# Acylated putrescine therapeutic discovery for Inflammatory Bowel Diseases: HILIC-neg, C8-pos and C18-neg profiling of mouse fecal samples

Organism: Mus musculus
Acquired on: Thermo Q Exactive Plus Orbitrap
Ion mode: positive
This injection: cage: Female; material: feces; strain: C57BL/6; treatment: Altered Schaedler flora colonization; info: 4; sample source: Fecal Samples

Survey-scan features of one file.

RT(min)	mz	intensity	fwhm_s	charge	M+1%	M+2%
8.67	808.584	1.3e7	5	1	52	-
8.67	756.551	6.3e6	4	1	46	-
8.67	718.574	5.6e6	5	1	47	11
8.67	734.569	6.4e7	4	1	44	11
8.67	742.538	4.1e6	5	1	42	12
8.67	692.522	3.4e6	4	1	44	-
8.68	784.585	1.6e8	5	1	49	14
8.68	806.566	1.7e7	5	1	49	-
8.68	766.538	2.8e6	4	1	51	-
8.68	674.511	2.2e6	4	1	40	-
8.68	716.558	2.0e6	8	1	42	-
8.68	790.639	3.7e6	4	1	52	-
8.70	812.623	4.3e6	5	1	51	17
8.75	772.585	8.3e6	5	1	48	14
8.75	608.525	6.3e6	5	1	42	10
8.75	613.480	7.7e6	5	1	44	9
8.75	790.574	2.0e6	4	1	55	-
8.76	583.451	2.4e6	4	1	44	-
8.77	748.527	3.5e6	4	1	49	-
8.77	706.574	2.4e6	4	1	41	10
8.78	796.585	4.4e6	4	1	49	-
8.82	760.585	1.7e8	5	1	48	12
8.82	782.566	1.8e7	4	1	49	-
8.82	700.527	4.4e6	4	1	44	12
8.82	832.583	2.3e6	4	1	51	-
8.82	788.556	2.0e6	3	1	53	-
8.82	742.574	5.5e6	4	1	47	-
8.83	810.600	2.2e7	5	1	51	15
8.83	766.574	1.9e7	4	1	48	-
8.83	744.590	4.0e6	6	1	43	11
8.83	724.527	1.5e7	4	1	44	14
8.83	718.538	7.1e6	4	1	45	-
8.86	634.540	1.3e8	3	1	42	10
8.86	639.496	5.1e7	5	1	45	9
8.86	768.578	1.4e7	4	1	49	14
8.86	648.556	1.1e7	5	1	46	13
8.86	617.514	4.1e6	4	1	45	10
8.86	655.469	3.7e6	5	1	41	14
8.86	779.563	2.9e6	4	1	46	-
8.86	337.273	2.8e6	3	1	24	-
8.89	732.589	2.8e6	5	1	42	9
8.90	584.525	3.7e6	4	1	43	7
8.90	579.441	3.0e6	5	1	38	9
8.90	589.480	2.0e6	5	1	43	10
8.90	748.585	4.8e6	5	1	46	10
8.92	798.600	5.6e6	4	1	51	-
8.93	834.600	3.3e6	4	1	55	-
8.93	610.184	2.8e6	3	1	50	37
8.93	397.383	2.4e6	5	-	-	-
8.94	792.589	3.9e6	5	1	51	-
8.95	750.543	7.1e6	4	1	52	18
8.96	786.600	8.9e7	4	1	49	14
8.96	808.582	1.0e7	4	-	-	-
8.96	744.554	8.3e6	4	1	44	11
8.96	794.605	2.9e6	4	1	51	17
8.98	809.585	5.2e6	4	-	-	-
8.98	768.590	1.1e7	4	1	51	-
8.98	720.590	6.3e6	4	1	44	10
8.98	726.543	5.8e6	4	1	45	14
8.98	718.574	5.8e6	3	1	45	-
8.99	770.605	6.5e6	4	1	47	13
9.00	810.600	4.0e7	4	1	51	-
9.00	768.554	7.6e6	4	1	46	-
9.00	832.582	4.4e6	3	1	49	-
9.02	737.554	3.4e6	4	1	44	12
9.02	732.598	2.1e6	3	1	47	14
9.03	575.503	3.4e6	4	1	41	9
9.03	610.541	6.9e7	3	1	40	9
9.03	774.601	7.9e6	5	1	52	13
9.03	631.470	2.9e6	5	1	43	12
9.03	337.273	2.1e6	3	1	23	-
9.04	624.556	8.6e6	4	1	42	11
9.04	313.273	3.2e6	4	1	21	-
9.04	615.496	4.0e7	5	1	40	9
9.07	790.560	2.2e6	6	1	44	-
9.10	836.616	1.9e6	14	1	61	-
9.10	746.606	1.4e7	4	-	-	-
9.12	593.457	5.6e6	4	1	44	-
9.12	702.543	1.5e7	3	1	44	11
9.12	548.504	1.4e7	4	1	38	8
9.12	744.590	9.5e6	3	1	47	-
9.12	747.609	6.2e6	5	1	28	5
9.12	834.598	3.2e6	3	1	48	-
9.12	796.620	2.3e6	5	1	45	-
9.12	562.519	2.0e6	4	1	38	9
9.12	812.616	4.1e7	4	1	50	14
9.12	763.569	1.2e7	3	1	45	13
9.12	762.600	1.0e7	3	1	46	12
9.12	840.653	7.8e6	4	1	52	15
9.12	770.569	5.7e6	4	1	54	13
9.12	819.674	3.8e6	4	-	-	-
9.14	818.671	8.2e6	4	-	-	-
9.14	758.614	7.0e6	4	1	52	-
9.16	752.559	2.8e6	5	1	55	28
9.16	636.556	8.2e7	4	1	43	10
9.16	641.511	3.4e7	5	1	44	10
9.16	650.571	7.9e6	5	1	49	11
9.16	657.485	2.7e6	5	1	42	15
9.16	601.518	2.5e6	5	1	47	9
9.16	551.503	4.5e6	4	1	43	9
9.17	663.453	5.9e7	3	1	46	11
9.17	680.480	2.7e7	3	1	48	12
9.17	694.495	8.5e6	4	1	53	13
9.17	721.506	4.2e6	4	1	55	14
9.17	685.435	3.0e6	5	1	54	14
9.20	586.540	9.6e6	5	1	37	8
9.20	844.687	7.1e6	4	1	53	18
9.20	866.668	6.1e6	4	1	54	16
9.20	591.496	5.4e6	5	1	37	9
9.23	838.632	2.6e6	5	1	56	-
9.24	728.559	5.2e6	5	1	43	14
9.26	788.617	3.1e7	5	1	48	13
9.26	746.570	8.6e6	4	1	44	11
9.26	810.598	3.5e6	4	1	49	-
9.26	824.658	2.3e6	3	1	50	-
9.26	752.559	3.1e6	4	1	48	-
9.33	617.512	2.0e7	5	1	41	9
9.33	577.518	2.9e6	4	1	40	-
9.33	313.273	2.5e6	4	-	-	-
9.33	612.556	3.4e7	3	1	41	9
9.33	626.572	5.0e6	4	1	42	11
9.35	832.687	6.0e6	3	1	59	16
9.35	854.669	5.9e6	4	1	53	17
9.35	814.632	3.7e6	6	1	50	14
9.35	598.462	4.6e6	3	1	45	10
9.35	580.546	2.5e6	3	1	45	10
9.42	765.585	2.0e6	4	1	48	-
9.45	652.587	3.9e6	5	1	44	11
9.46	638.572	2.7e7	4	1	43	10
9.46	643.527	2.5e7	5	1	43	10
9.46	667.527	2.2e6	4	1	48	-
9.46	659.501	2.1e6	5	1	43	12
9.46	662.572	2.0e6	3	1	41	12
9.51	684.203	1.9e6	3	1	63	45
9.53	730.574	2.0e6	5	1	46	16
9.54	868.685	8.7e6	4	1	52	17
9.54	846.703	7.1e6	4	1	53	16
9.57	628.587	4.1e6	5	1	42	9
9.58	579.535	1.1e7	4	1	41	9
9.58	620.531	6.7e6	5	1	23	-
9.60	619.527	1.7e7	5	-	-	-
9.60	669.543	3.2e6	6	1	43	13
9.60	664.587	2.9e6	6	1	49	10
9.61	614.572	1.4e7	5	1	40	9
9.64	313.274	2.3e6	5	1	24	-
9.65	601.517	3.3e6	4	1	41	-
9.72	684.650	2.2e6	4	1	47	12
9.74	645.543	5.0e6	4	1	42	10
9.74	640.588	3.8e6	4	1	42	11
9.89	668.655	2.8e6	4	1	46	-
9.90	690.637	2.5e6	4	1	45	11
9.96	647.459	2.7e7	4	1	46	11
9.97	607.566	7.9e6	4	1	43	-
9.98	642.603	1.1e7	5	1	43	10
9.98	647.558	1.4e7	5	1	44	10
9.98	656.618	2.4e6	5	1	44	9
10.05	823.642	2.1e6	4	1	51	17
10.20	837.658	6.2e6	4	1	54	17
10.20	832.703	4.5e6	4	1	52	16
10.21	567.457	2.0e6	4	1	45	-
10.28	650.645	7.1e6	4	1	46	15
10.28	672.627	2.5e6	4	1	50	-
10.32	744.593	4.3e6	4	1	55	16
10.32	920.732	2.7e6	7	1	58	-
10.32	749.548	2.6e6	4	1	50	16
10.45	888.765	2.7e6	5	1	60	20
10.45	893.721	2.6e6	5	-	-	-
10.46	562.535	1.1e7	4	1	43	10
10.46	545.508	2.9e6	5	1	47	10
10.47	819.626	5.8e6	3	1	60	18
10.47	814.671	7.7e6	4	1	62	19
10.52	934.748	1.3e7	6	1	59	19
10.68	950.769	2.4e6	6	-	-	-
10.70	948.763	1.3e7	6	1	59	-
10.76	812.655	4.9e6	3	1	62	18
10.76	817.610	3.8e6	4	1	61	20
10.97	740.676	2.1e6	4	1	50	15
11.01	812.655	7.8e7	4	1	61	19
11.01	817.610	2.4e7	5	1	60	20
11.01	795.629	1.5e7	4	1	60	17
11.01	833.583	2.3e6	5	1	60	24
11.02	826.670	9.5e6	5	1	61	19
11.04	893.742	2.6e6	4	1	34	10
11.05	892.738	4.2e6	4	-	-	-
11.05	897.694	2.0e6	4	1	59	-
11.18	868.739	1.9e6	4	1	62	19
11.20	360.324	2.7e6	24	1	25	3
11.27	894.754	4.3e7	4	1	62	20
11.27	899.709	1.6e7	4	1	64	22
11.27	908.769	3.9e6	4	1	63	21
11.27	915.683	2.5e6	4	1	60	-
11.31	844.739	3.3e6	4	1	60	19
11.32	849.695	1.9e6	4	1	56	19
11.39	870.755	3.3e7	3	1	61	19
11.39	875.710	1.4e7	4	1	59	20
11.39	884.770	3.3e6	3	1	59	19
11.39	891.683	2.1e6	4	1	59	27
11.41	766.649	4.4e6	3	1	55	18
11.44	825.694	2.0e6	3	1	54	16
11.45	820.738	5.6e6	3	1	58	17
11.46	288.290	4.1e6	319	-	-	-
11.47	901.724	2.8e7	6	1	63	21
11.47	910.784	1.1e7	5	1	64	23
11.47	917.698	2.9e6	7	1	73	28
11.47	896.770	1.9e8	4	1	63	20
11.53	846.754	1.5e7	4	1	60	19
11.54	851.709	5.4e6	4	1	60	18
11.54	682.649	3.5e6	3	1	52	14
11.58	796.738	4.7e6	4	1	53	16
11.61	872.770	1.6e8	4	1	61	19
11.61	877.724	2.8e7	5	1	56	19
11.61	886.784	9.6e6	4	1	64	21
11.61	893.698	2.7e6	5	1	59	22
11.63	880.716	8.6e6	4	1	68	24
11.67	822.754	1.0e7	3	1	58	17
11.67	827.710	2.1e6	3	1	60	17
11.71	898.785	1.5e8	3	1	63	21
11.71	912.800	9.5e6	4	1	61	21
11.71	903.740	2.5e7	5	1	63	21
11.71	919.713	2.6e6	5	1	65	-
11.75	848.770	4.9e7	4	1	58	18
11.75	853.725	1.1e7	5	1	59	20
11.75	862.785	3.7e6	5	1	58	21
11.79	666.618	5.2e6	4	1	51	13
11.79	369.351	3.2e6	4	1	30	5
11.79	671.573	2.3e6	3	1	53	16
11.83	879.741	2.1e7	5	1	60	19
11.83	874.786	9.3e7	4	1	60	19
11.83	888.800	7.0e6	4	1	60	-
11.85	895.714	2.3e6	5	-	-	-
11.88	697.589	2.9e6	3	1	50	14
11.88	395.367	2.6e6	4	1	31	-
11.89	692.634	7.1e6	4	1	51	15
11.89	829.725	3.7e6	3	1	52	17
11.89	824.770	1.7e7	4	1	55	17
11.92	905.756	1.9e7	5	1	64	22
11.93	900.801	8.7e7	4	1	63	20
11.93	914.816	6.1e6	4	1	61	22
11.93	707.653	2.3e6	6	-	-	-
11.93	921.730	2.0e6	5	1	63	26
11.93	409.383	4.3e6	6	1	33	5
11.95	706.649	4.4e6	5	-	-	-
11.95	711.605	1.9e6	5	1	51	-
11.98	226.180	2.2e6	420	-	-	-
11.98	850.786	3.1e7	3	1	60	18
11.98	680.634	8.8e6	4	1	49	13
11.98	383.367	5.1e6	4	1	31	5
11.98	685.589	3.2e6	5	1	51	16
11.98	864.801	2.7e6	4	1	54	20
11.99	855.741	7.3e6	5	1	59	20
12.00	926.817	5.4e6	4	1	60	19
12.07	876.802	4.1e7	4	1	61	19
12.07	881.757	1.3e7	5	1	61	20
12.07	890.817	3.5e6	4	1	63	20
12.09	369.352	2.0e6	4	1	32	-
12.14	423.398	2.7e6	5	1	36	7
12.14	720.665	3.1e6	5	1	54	17
12.16	916.832	2.1e6	5	1	73	-
12.16	908.775	5.2e6	5	1	32	8
12.16	902.817	2.8e7	5	1	63	20
12.17	694.650	1.8e7	5	1	52	15
12.17	397.383	1.1e7	5	1	30	5
12.17	907.772	8.0e6	5	-	-	-
12.18	699.605	7.4e6	6	1	52	15
12.18	708.665	2.9e6	7	1	57	16
12.18	682.649	2.0e6	5	1	50	12
12.23	852.801	4.2e6	4	1	57	23
12.24	928.833	3.8e6	4	1	67	23
12.32	878.817	6.1e6	4	1	62	19
12.32	883.773	2.6e6	4	1	66	19
12.37	701.621	3.7e6	5	1	51	13
12.38	696.666	4.3e6	5	1	52	13
12.42	904.834	6.9e6	4	1	62	20
12.42	909.789	3.5e6	4	1	61	19
12.49	397.383	4.5e6	5	1	31	4
12.51	930.849	2.1e6	5	1	67	24
13.14	360.324	3.1e6	121	-	-	-
13.43	236.072	1.2e7	122	-	-	-
13.51	242.211	5.9e6	199	-	-	-
